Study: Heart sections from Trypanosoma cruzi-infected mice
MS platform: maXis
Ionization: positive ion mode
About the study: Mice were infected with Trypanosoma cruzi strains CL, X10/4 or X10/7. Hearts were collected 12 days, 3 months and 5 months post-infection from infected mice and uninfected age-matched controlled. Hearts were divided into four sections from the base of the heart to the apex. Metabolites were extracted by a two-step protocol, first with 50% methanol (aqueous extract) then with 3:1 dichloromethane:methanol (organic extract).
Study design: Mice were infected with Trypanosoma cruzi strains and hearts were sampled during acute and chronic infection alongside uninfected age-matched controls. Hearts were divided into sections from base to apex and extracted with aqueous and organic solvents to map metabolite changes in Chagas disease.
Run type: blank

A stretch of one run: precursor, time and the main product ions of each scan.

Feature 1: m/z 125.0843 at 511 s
80.045/4 83.060/100 84.059/16 84.077/6 85.058/5 97.073/7 107.059/31 108.066/15 110.013/5 125.085/69

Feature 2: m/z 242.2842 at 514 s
79.021/5 83.082/4 85.103/8 93.068/5 95.048/4 99.993/3 105.067/5 113.015/7 115.013/6 118.061/1 126.130/4 129.047/14 145.043/13 160.086/3 185.106/3 196.118/4 242.285/100

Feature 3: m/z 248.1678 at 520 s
83.059/15 84.063/4 107.059/5 124.086/100 125.091/11 128.057/3 148.089/9 207.139/3 235.073/4

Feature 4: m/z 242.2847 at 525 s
77.005/4 85.101/8 106.052/7 109.102/5 111.038/5 111.971/8 128.058/6 129.039/6 129.050/7 147.039/10 163.097/7 223.133/4 242.285/100

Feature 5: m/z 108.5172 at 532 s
74.936/21 84.000/10 88.000/35 92.948/19 93.007/40 94.940/11 97.010/67 97.123/4 98.070/10 98.953/9 106.017/100 107.013/50

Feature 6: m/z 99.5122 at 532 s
74.939/10 88.005/43 92.945/32 94.941/9 97.008/100 98.006/4

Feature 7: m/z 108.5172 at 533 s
74.936/14 83.999/15 88.004/32 89.001/17 89.949/14 92.947/15 94.011/12 97.009/100 102.955/14 106.014/42 107.013/14

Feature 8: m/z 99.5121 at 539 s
84.945/21 88.002/20 92.948/33 93.952/17 97.012/100

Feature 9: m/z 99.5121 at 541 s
74.937/40 88.006/100 92.947/55 97.009/97 98.009/14

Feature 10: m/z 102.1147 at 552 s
78.040/26 79.015/58 84.077/17 85.089/26 88.022/100 92.953/20

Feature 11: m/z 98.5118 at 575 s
77.999/26 87.006/100 90.946/35 92.860/14 93.048/22 93.111/33 96.010/96

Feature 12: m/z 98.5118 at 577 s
86.989/88 87.003/100 90.948/35 96.008/68

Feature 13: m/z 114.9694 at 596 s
74.937/5 86.949/5 87.004/13 90.947/100 91.944/2 92.949/8 96.061/5 108.957/35
